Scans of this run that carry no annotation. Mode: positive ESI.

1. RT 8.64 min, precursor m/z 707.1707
mz           Abundance
=========================
167.0569     2
223.0649     5
224.0668     3
225.0545     3
226.0461     1
227.0385     2
285.0096     3
286.0114     2
287.0074     3
299.0651     5
300.0648     3
301.0608     5
303.0207     1
355.0714     7
356.0706     6
357.0688     10
358.0693     3
359.0309     4
360.0325     3
361.0266     5
362.0279     2
371.1001     1
372.1000     1
373.0973     3
375.0821     1
430.0865     1
431.0876     2
707.1691     100

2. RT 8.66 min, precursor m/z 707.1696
mz           Abundance
=========================
167.0550     3
223.0648     11
224.0650     3
225.0575     8
227.0424     2
285.0107     5
286.0105     4
287.0082     5
297.0830     2
299.0609     13
300.0656     8
301.0607     9
302.0629     2
303.0172     2
355.0699     11
356.0690     11
357.0674     15
358.0711     5
359.0279     6
359.0642     2
360.0314     6
361.0292     8
362.0292     3
373.0931     5
375.0767     3
429.0908     2
431.0853     3
707.1691     100

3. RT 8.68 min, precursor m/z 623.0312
mz           Abundance
=========================
204.9745     4
269.9373     4
287.9471     3
289.9444     8
290.9251     5
291.9409     5
311.9477     4
329.9568     4
331.9544     14
351.9616     10
352.9452     4
353.9568     4
373.9639     4
393.9705     23
395.9685     4
413.9772     17
415.9728     17
455.9883     22
457.9870     6
475.9943     23
477.9902     38
478.9926     5
540.0065     100
541.0089     12
558.0171     33
559.0247     3
620.7089     26
623.0334     92

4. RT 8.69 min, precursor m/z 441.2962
mz           Abundance
=========================
131.0716     54
151.0700     36
156.1327     73
171.0049     64
179.0667     37
184.0738     39
191.0295     40
195.0683     55
209.1279     40
217.2375     47
252.2719     38
277.2142     37
296.3366     46
315.1548     100
316.1612     66
395.2296     57
439.3597     45

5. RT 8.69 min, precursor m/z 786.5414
mz           Abundance
=========================
109.1058     4
117.0915     4
159.1404     4
173.1119     4
175.1377     13
184.0746     100
185.0806     4
186.1229     5
195.0041     4
208.0025     5
233.1765     9
273.1803     4
311.1877     4
389.2550     4
447.2983     9
469.3801     4
487.3234     6
488.3362     4
505.3473     6
563.3695     5
604.5381     5
605.5303     4
679.4481     4
783.1869     17
783.5859     5
784.1952     16
784.5772     10
786.5513     21

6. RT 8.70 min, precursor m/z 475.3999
mz           Abundance
=========================
97.0691      4
121.0148     5
137.0086     8
155.0216     15
156.0168     6
163.1532     6
167.0721     8
171.0156     100
172.0208     7
173.0156     7
181.0886     5
181.1050     5
191.1093     5
193.0962     6
194.0400     4
197.0118     8
221.1151     6
223.1114     8
229.0029     5
239.1135     13
251.0385     4
267.0911     5
307.1158     11
363.1691     8
391.3046     6
431.3623     5
433.3593     4
473.3809     5

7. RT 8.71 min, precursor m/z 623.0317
mz           Abundance
=========================
248.9793     4
269.9346     5
287.9459     5
289.9418     7
290.9259     5
291.9372     4
292.9204     4
329.9584     5
331.9533     13
333.9505     4
351.9611     6
353.9560     4
373.9612     4
391.9737     4
393.9705     21
395.9679     4
413.9765     17
415.9725     13
455.9868     20
457.9816     6
475.9940     23
477.9883     40
478.9881     4
540.0065     100
541.0075     12
558.0181     31
620.7042     27
623.0318     88

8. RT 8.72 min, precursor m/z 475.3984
mz           Abundance
=========================
121.0116     9
137.0215     5
139.0260     6
153.0055     8
155.0209     35
157.0163     5
165.0587     5
167.0719     14
171.0142     100
172.0241     13
173.1332     5
177.0880     6
193.0897     5
197.0133     15
207.1014     13
213.0047     9
223.1165     5
229.0041     7
232.9952     10
239.0948     9
239.1172     13
247.0128     10
251.0401     9
267.0876     6
283.0819     5
307.1045     15
473.2953     5
473.3431     10

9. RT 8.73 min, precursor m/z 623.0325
mz           Abundance
=========================
125.9929     5
269.9391     4
287.9486     6
289.9427     7
290.9277     6
291.9410     4
329.9602     5
331.9555     10
333.9509     4
351.9612     9
352.9479     4
353.9546     4
373.9677     4
393.9711     26
395.9733     4
413.9774     14
415.9726     15
455.9898     20
457.9853     6
475.9953     20
477.9900     40
478.9936     5
540.0078     100
541.0104     11
558.0187     33
559.0230     4
620.7085     24
623.0334     89

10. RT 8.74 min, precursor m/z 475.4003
mz           Abundance
=========================
103.0554     3
121.0147     4
121.1084     4
137.0050     5
138.0107     7
151.0707     6
152.9995     8
154.0045     4
155.0189     20
158.0003     4
159.1111     3
167.0702     6
171.0149     100
172.0124     4
173.0098     11
197.0118     5
203.1096     6
207.1026     8
221.1111     3
223.1111     10
229.0058     12
239.1165     9
247.0198     5
251.0427     5
269.0480     3
307.1095     10
433.3521     4
473.3592     5

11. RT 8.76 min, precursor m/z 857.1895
mz           Abundance
=========================
107.0891     4
109.0999     6
151.1149     4
173.1252     5
177.1297     5
223.0613     20
224.0674     6
225.0408     6
237.1480     4
299.0615     10
300.0643     11
301.0620     9
355.0737     13
356.0672     13
357.0613     16
358.0747     5
361.0229     5
372.1089     5
373.0949     5
430.0841     8
431.0733     10
441.2981     70
442.3054     5
584.3600     5
725.4624     5
855.2208     9
855.5784     9
857.1835     100

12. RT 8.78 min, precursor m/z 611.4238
mz           Abundance
=========================
137.1405     4
151.1468     4
167.0992     5
173.1527     9
185.1059     4
231.1987     8
267.2422     4
296.3264     9
301.0646     4
311.2893     6
313.2063     4
325.2888     4
334.2843     5
352.3896     9
355.0610     4
356.3820     4
429.2721     5
433.3000     4
456.2162     5
528.4710     4
590.6641     5
608.6685     100
609.3544     8
609.4579     5
609.4996     4
609.5845     6
609.6747     48
611.4247     68

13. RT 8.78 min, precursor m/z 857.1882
mz           Abundance
=========================
167.0555     4
223.0683     7
225.0446     5
283.0157     4
299.0667     4
300.0628     4
301.0739     4
335.2170     4
355.0728     18
356.0789     5
357.0606     8
358.0706     5
359.0292     4
361.0255     4
375.0900     5
429.0919     9
430.0896     4
441.3009     34
442.2903     6
477.2864     3
487.2660     4
571.3709     4
723.4852     4
726.5125     4
853.5773     4
855.2236     4
855.6123     7
857.1893     100

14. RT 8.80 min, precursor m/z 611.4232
mz           Abundance
=========================
95.0911      5
115.1124     9
170.1519     4
173.1526     9
190.1184     5
191.1080     5
223.0582     4
231.1949     4
233.1797     5
255.1729     5
282.3140     4
283.2618     5
293.1795     5
293.2404     5
296.3305     19
309.3087     4
328.3449     5
352.3484     4
352.3911     20
356.3887     5
441.2980     6
554.3954     5
608.4359     5
608.6678     100
609.3554     9
609.4716     4
609.6707     74
611.4287     50

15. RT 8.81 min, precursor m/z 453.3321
mz           Abundance
=========================
135.1175     6
168.1414     6
183.1674     5
187.0362     100
188.0369     23
189.0098     4
189.0432     9
189.0913     6
198.1857     17
203.1813     5
205.0518     10
210.1494     13
248.2497     5
267.1690     5
281.1454     5
282.2869     10
299.8145     5
315.1511     7
409.3543     6
451.3491     5

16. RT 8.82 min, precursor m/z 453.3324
mz           Abundance
=========================
128.0740     5
137.0631     4
146.0762     5
155.0198     6
171.0140     7
181.0560     5
187.0386     100
188.0338     9
189.0860     4
197.1962     4
198.1897     10
212.1734     5
226.2136     5
254.0996     5
279.1142     5
282.2850     5
285.1325     5
310.3421     6
311.3108     10
350.3489     5
384.2290     4
453.3386     12

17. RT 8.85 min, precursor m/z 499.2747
mz           Abundance
=========================
114.1209     1
127.1150     1
137.0038     1
153.0087     1
155.0188     3
156.0123     1
156.9978     1
171.0120     15
172.0197     3
174.0119     1
184.1943     1
189.0275     1
195.0704     1
203.1420     1
223.1187     3
239.1151     2
241.1092     1
242.2253     1
281.0807     1
283.2668     2
300.3237     3
311.1198     1
361.2368     1
475.4073     1
481.4226     1
497.3737     2
497.3966     3
499.2741     100

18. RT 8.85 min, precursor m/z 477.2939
mz           Abundance
=========================
147.1165     9
253.0424     100
254.0458     11
271.0534     10
309.1040     51
310.1086     8
327.1172     4
365.1661     23
366.1721     5

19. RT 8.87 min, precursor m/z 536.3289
mz           Abundance
=========================
147.1178     6
253.0428     89
254.0466     12
271.0535     9
284.3314     5
309.1057     100
310.1089     17
327.1154     10
365.1681     97
366.1713     21
383.1753     7
421.2317     12
499.2775     11

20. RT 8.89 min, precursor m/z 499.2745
mz           Abundance
=========================
104.9760     2
121.0206     2
122.9982     2
128.1452     2
139.0172     4
145.1003     2
147.1179     2
151.1489     2
155.0203     8
171.0160     45
172.0154     6
172.9956     3
173.0128     3
189.0217     2
193.1221     2
197.1442     2
223.1168     3
253.0576     2
282.3218     4
299.1937     3
300.3221     4
301.3292     7
440.8366     2
455.3046     4
474.8627     2
497.2723     2
497.4132     3
499.2765     100

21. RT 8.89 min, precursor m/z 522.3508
mz           Abundance
=========================
109.0978     39
123.1226     41
168.0864     34
187.0382     39
189.0991     38
197.1723     36
223.0523     36
226.0413     49
251.0385     39
253.0380     91
254.2490     49
266.2103     39
277.1913     38
281.0412     35
283.0258     43
294.0709     38
299.0595     52
301.2102     43
307.1107     36
309.0930     100
310.1111     35
329.3547     58
366.1797     38
375.2014     36
398.8466     41
478.4171     37
481.2986     44
504.4556     37

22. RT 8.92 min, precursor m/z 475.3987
mz           Abundance
=========================
121.0107     7
137.0112     9
147.0797     9
152.9998     6
155.0212     27
165.0624     9
167.0719     50
171.0139     100
172.0180     11
179.0796     7
185.1006     9
193.0806     6
207.1032     9
221.1064     10
223.1133     13
239.1133     13
251.0462     8
253.0399     68
254.0547     6
307.1147     8
309.1013     21
363.1648     9
365.1705     10
417.2509     5
431.3371     8
473.3162     6
473.3405     8
475.4041     8

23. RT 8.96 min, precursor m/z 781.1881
mz           Abundance
=========================
167.0553     5
184.0736     7
223.0634     15
224.0654     5
225.0447     8
226.0470     4
239.0943     4
266.9984     4
285.0085     13
287.0087     4
299.0647     17
300.0635     11
301.0616     13
303.0206     7
355.0711     21
356.0671     19
357.0651     17
358.0643     6
359.0266     10
359.0604     9
360.0295     11
361.0259     9
362.0165     4
371.1004     4
372.0992     5
373.0888     6
375.0781     5
781.1894     100

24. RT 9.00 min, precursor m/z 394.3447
mz           Abundance
=========================
134.0974     10
135.1006     1
322.2513     2
323.2589     3
324.2638     1
394.3450     100

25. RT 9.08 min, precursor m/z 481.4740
mz           Abundance
=========================
198.1843     4
225.2316     15
226.2149     100
227.2197     13
243.2444     10
254.2416     6
281.2963     10
282.2777     81
283.2804     15
299.3013     6

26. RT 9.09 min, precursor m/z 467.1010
mz           Abundance
=========================
95.0934      5
107.0877     3
109.0955     4
123.1170     4
136.1031     3
149.0340     3
179.0725     5
184.1731     3
184.8869     4
189.0271     11
189.1498     5
219.2146     7
281.1628     3
282.2805     5
284.0350     4
286.2158     4
287.0183     4
329.1296     4
329.1714     16
334.3290     3
345.9913     4
361.0316     7
417.2263     4
465.2736     3
467.1046     100

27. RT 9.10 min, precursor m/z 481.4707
mz           Abundance
=========================
198.1908     24
199.1881     3
215.2172     5
225.2380     7
226.2207     100
227.2257     22
243.2537     7
254.2461     4
281.3040     10
282.2840     76
283.2835     10
299.3109     7
310.3188     13
311.3193     3

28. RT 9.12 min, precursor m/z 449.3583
mz           Abundance
=========================
149.0239     100
150.0279     11
166.1591     4
167.0360     5
167.0655     5
169.0503     4
170.1080     4
187.0334     8
191.1450     4
198.0934     19
223.0631     4
226.0475     6
227.0382     5
231.0121     4
267.1292     4
291.1676     4
321.2131     4
324.2312     26
325.2343     5
337.2435     10
338.2409     4
359.0314     5
361.0375     6
379.1557     4
391.2415     4
447.3009     16
447.3433     37
449.3560     98

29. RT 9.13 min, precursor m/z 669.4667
mz           Abundance
=========================
107.1054     7
123.1177     6
149.1340     7
167.0791     7
173.1149     12
173.1546     15
174.1452     10
214.1528     10
225.1133     6
261.2128     8
303.1596     6
311.2269     10
312.2892     6
355.0690     7
371.2509     7
387.2323     6
397.2388     6
400.9920     7
429.1001     7
438.3383     6
476.2655     6
487.3129     7
575.5038     12
579.4281     8
622.0323     21
623.0349     7
666.6642     7
669.4729     100

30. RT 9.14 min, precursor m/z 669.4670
mz           Abundance
=========================
111.1212     10
135.1078     10
165.1222     7
173.1234     9
173.1579     26
193.0813     7
219.1304     6
223.0968     9
231.1908     21
233.1520     10
239.0973     7
295.2217     6
299.0597     10
347.2712     9
361.0455     7
370.2268     6
429.0811     9
430.0998     6
447.3312     8
468.3856     8
495.4011     6
573.4879     9
622.0173     15
644.6075     11
665.7203     6
666.4749     7
667.4582     14
669.4614     100

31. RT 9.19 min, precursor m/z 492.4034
mz           Abundance
=========================
107.0915     7
149.0240     23
150.0181     4
167.0372     7
187.0379     100
189.0417     4
200.2004     4
205.0462     5
210.1834     6
247.1333     5
253.0764     5
299.1935     4
300.3199     7
301.1377     4
312.3643     5
326.8257     6
381.8044     6
448.3581     8
453.3343     11
467.9568     5
472.4011     6
475.4204     7
490.0447     4

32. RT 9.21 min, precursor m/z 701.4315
mz           Abundance
=========================
107.0892     3
119.0678     2
123.1234     3
127.0875     2
135.1147     3
164.0861     3
167.0584     5
168.0536     3
177.1632     3
195.0958     3
199.1543     3
223.0611     4
231.1272     3
278.2171     3
285.0149     3
299.0645     6
342.2888     3
355.0679     8
359.0314     3
421.2611     3
435.2313     3
467.3846     3
605.1499     3
613.5563     2
698.8716     3
699.5281     5
699.5871     3
701.4341     100

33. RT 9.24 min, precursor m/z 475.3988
mz           Abundance
=========================
109.0960     4
137.0107     9
155.0194     32
155.0804     6
162.1386     5
171.0156     100
172.0141     19
173.0114     7
179.0581     8
179.0767     7
191.0236     5
205.1597     5
223.1175     14
239.1216     11
251.0480     18
253.0399     7
307.1194     6
309.1081     6
363.1577     12
391.3027     11
459.3986     5
473.3926     5

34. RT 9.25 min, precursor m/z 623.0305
mz           Abundance
=========================
168.0032     4
245.9364     4
287.9468     6
289.9433     9
290.9263     5
291.9399     4
329.9586     4
331.9526     11
333.9488     5
351.9580     10
352.9430     4
353.9496     8
373.9647     4
393.9682     22
395.9629     4
413.9747     15
415.9723     14
455.9845     20
457.9828     6
475.9904     21
477.9887     38
540.0034     100
541.0048     13
558.0146     39
559.0165     5
602.0177     4
620.7032     47
623.0291     87

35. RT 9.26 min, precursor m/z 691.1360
mz           Abundance
=========================
173.1521     1
223.0646     10
224.0653     3
225.0466     7
226.0419     2
227.0392     2
285.0082     1
287.0017     1
299.0618     10
300.0612     7
301.0619     5
302.0583     2
355.0674     5
356.0727     4
357.0680     9
358.0766     3
359.0269     3
359.0600     1
361.0290     2
371.0992     2
373.0866     2
375.0759     2
387.1742     1
431.0819     3
537.2766     3
593.3387     2
649.3998     2
691.1368     100

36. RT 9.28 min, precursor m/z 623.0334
mz           Abundance
=========================
204.9738     4
269.9382     6
287.9478     4
289.9435     8
290.9252     4
329.9593     5
331.9541     14
333.9491     5
351.9579     9
353.9556     5
373.9615     4
391.9742     4
393.9673     23
395.9607     5
413.9739     15
415.9702     15
416.9601     4
455.9868     19
457.9804     5
475.9939     22
477.9894     37
478.9894     5
540.0045     100
541.0074     13
558.0143     29
559.0244     4
620.7046     46
623.0312     88

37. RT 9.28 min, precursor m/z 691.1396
mz           Abundance
=========================
167.0556     3
173.1186     3
173.1536     3
223.0646     12
224.0654     10
225.0624     10
226.0495     4
227.0262     5
281.0490     3
286.0071     4
299.0625     12
300.0641     14
301.0553     13
302.0579     3
303.0159     4
305.0233     3
355.0698     13
356.0677     9
357.0642     15
358.0694     9
359.0095     4
360.0296     4
373.0852     4
405.2289     3
537.2853     5
593.3519     4
689.4981     9
691.1383     100

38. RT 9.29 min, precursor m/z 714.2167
mz           Abundance
=========================
157.0949     8
223.0643     30
225.0551     11
237.0789     100
238.0784     14
239.1005     11
266.9948     12
281.0494     16
285.0098     27
299.0601     33
303.0239     24
305.0200     10
341.0225     9
355.0704     65
356.0688     26
357.0724     10
359.0282     45
360.0241     8
361.0266     8
371.1103     26
373.0780     26
374.0829     10
393.2633     8
429.0869     27
431.0891     9
447.3585     9
671.3846     11
689.3702     8

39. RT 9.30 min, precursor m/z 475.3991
mz           Abundance
=========================
95.0865      3
121.0175     3
139.0266     4
149.0255     3
153.0035     7
155.0222     15
171.0148     100
172.0130     11
173.0071     5
175.1622     3
193.0844     3
223.1146     3
224.1240     3
234.8860     3
239.1138     7
247.0643     4
251.0464     16
297.0730     4
307.1148     7
363.1708     7
363.2942     3
365.1477     4
391.3076     7
415.8135     3
417.2509     3
473.3387     13

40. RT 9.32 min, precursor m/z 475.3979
mz           Abundance
=========================
97.1009      5
111.0843     5
149.0251     6
149.1276     6
155.0195     17
156.0188     7
156.9949     5
167.0461     4
171.0135     100
172.0135     10
173.0114     6
177.1359     6
187.1468     5
191.1658     4
205.1125     5
223.0862     5
223.1117     6
239.1104     7
251.0506     16
304.2308     4
307.0974     12
363.1749     9
407.2566     4
441.8029     5
473.3476     14

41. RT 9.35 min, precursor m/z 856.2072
mz           Abundance
=========================
167.0630     5
169.0550     5
223.0601     5
225.0576     8
285.0084     9
286.0093     5
298.0947     5
299.0627     19
300.0655     13
301.0609     10
355.0684     20
356.0244     4
356.0757     25
357.0743     32
358.0707     16
359.0301     14
359.0704     7
360.0336     18
361.0291     11
362.0274     11
371.1076     7
373.0911     9
374.0902     7
375.0749     10
430.0920     6
431.0840     7
447.1217     8
856.2133     100

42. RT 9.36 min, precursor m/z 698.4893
mz           Abundance
=========================
173.1585     32
175.1581     37
179.1653     26
185.0772     25
209.1950     25
244.1613     31
251.2385     30
263.2402     23
268.9965     30
287.2035     24
291.1822     27
305.2124     26
321.2091     27
324.3292     29
341.2551     24
359.0239     26
412.2973     24
413.3166     34
502.4714     33
517.3708     27
571.5287     27
591.3580     27
599.5124     48
615.5373     26
654.5928     24
695.4902     29
695.5432     50
698.4824     100

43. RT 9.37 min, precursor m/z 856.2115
mz           Abundance
=========================
167.0516     7
223.0635     12
225.0415     5
225.0605     7
227.0420     8
286.0078     7
287.0061     8
299.0636     22
300.0598     9
301.0583     8
302.0662     6
303.0176     6
355.0712     27
356.0729     21
357.0676     32
358.0652     12
359.0333     17
359.0677     8
360.0297     9
361.0263     13
371.1034     7
372.1025     7
373.0955     11
374.0860     8
430.0846     7
431.0809     6
433.0781     6
856.2127     100

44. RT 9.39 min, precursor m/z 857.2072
mz           Abundance
=========================
167.0609     4
223.0627     3
225.0645     3
299.0614     8
300.0458     3
300.0717     5
301.0590     6
355.0654     8
356.0708     5
357.0607     11
358.0533     5
359.0166     4
359.0488     5
360.0264     5
361.0257     10
363.0152     4
373.1005     4
374.0777     5
375.0661     4
431.0742     4
855.1891     100

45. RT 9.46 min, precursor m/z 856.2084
mz           Abundance
=========================
167.0502     8
169.0520     7
223.0621     21
224.0690     8
225.0460     7
285.0058     8
286.0064     6
287.0061     6
299.0634     13
300.0533     10
301.0595     18
305.0150     6
355.0768     15
356.0643     13
357.0699     24
358.0690     9
359.0294     10
360.0338     11
361.0237     8
371.0969     5
372.1106     5
373.1077     7
374.1105     6
375.0848     9
416.0334     5
431.0970     5
769.5136     4
856.2110     100

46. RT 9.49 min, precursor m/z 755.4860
mz           Abundance
=========================
255.1305     12
381.1977     7
406.2802     8
443.2916     26
444.2562     4
444.2930     7
445.2714     14
446.2682     5
459.2865     14
460.2500     6
460.2915     38
461.2947     19
462.3005     10
471.2868     24
472.2919     12
487.2829     21
553.3640     5
625.3517     5
638.4346     4
639.3802     8
640.4178     6
654.4244     100
655.4277     59
656.4292     25
657.4427     4
666.4253     46
667.4303     23
668.4275     5

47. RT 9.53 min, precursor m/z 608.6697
mz           Abundance
=========================
112.0753     6
267.2683     29
268.2664     6
280.2541     6
282.2781     15
284.3279     15
296.3302     26
297.2921     6
297.3347     10
307.3156     8
308.2922     14
310.3112     25
311.3056     11
313.2733     6
323.3341     14
324.2876     15
327.3382     9
328.3351     6
352.3947     39
354.3676     10
356.3894     10
370.3653     7
493.3007     6
561.5027     6
590.6729     8
606.5706     6
606.6712     48
608.6672     100

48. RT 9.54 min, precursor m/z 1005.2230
mz           Abundance
=========================
127.1483     6
135.0831     7
167.0623     6
223.0605     10
225.0617     13
286.0058     6
293.1985     7
300.0584     16
301.0606     7
355.0743     33
356.0766     11
357.0656     24
358.0712     6
359.0242     11
360.0337     16
371.1201     6
372.1119     7
373.0806     14
374.0716     6
375.0826     7
376.0930     9
415.2040     7
429.0764     7
431.0869     6
445.1225     6
447.1217     6
687.4817     6
1005.2298    100

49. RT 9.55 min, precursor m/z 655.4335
mz           Abundance
=========================
255.1385     5
417.2381     5
443.2906     3
445.2704     26
446.2736     7
460.2921     100
461.2968     28
462.2967     3
478.3020     3
655.4303     71

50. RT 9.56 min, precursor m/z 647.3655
mz           Abundance
=========================
145.1075     3
150.0799     3
165.1329     3
170.1128     3
177.0943     3
178.1312     4
203.0654     3
221.1402     3
245.2103     3
251.0636     3
255.2084     3
284.1266     3
324.3500     4
328.2326     3
328.3671     3
340.3307     3
340.3987     4
347.2717     4
378.3766     3
514.2367     3
536.3021     3
644.5002     3
645.4572     3
645.5103     7
647.3647     100

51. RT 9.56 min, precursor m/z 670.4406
mz           Abundance
=========================
133.0973     6
149.0413     5
169.1669     6
183.1386     5
399.3394     6
401.1270     16
439.2050     7
457.1924     54
458.1939     11
459.2040     6
487.2354     9
496.3034     5
497.3777     6
513.2453     100
514.2506     43
515.2553     8
516.2319     6
569.3072     76
570.3211     23
571.3213     8
574.4872     7
625.3663     37
626.3847     14
627.3584     8
629.3564     29
630.3615     18
631.3610     9
667.5336     6

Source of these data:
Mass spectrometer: maXis
Method: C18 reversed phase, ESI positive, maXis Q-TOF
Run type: blank
Dataset: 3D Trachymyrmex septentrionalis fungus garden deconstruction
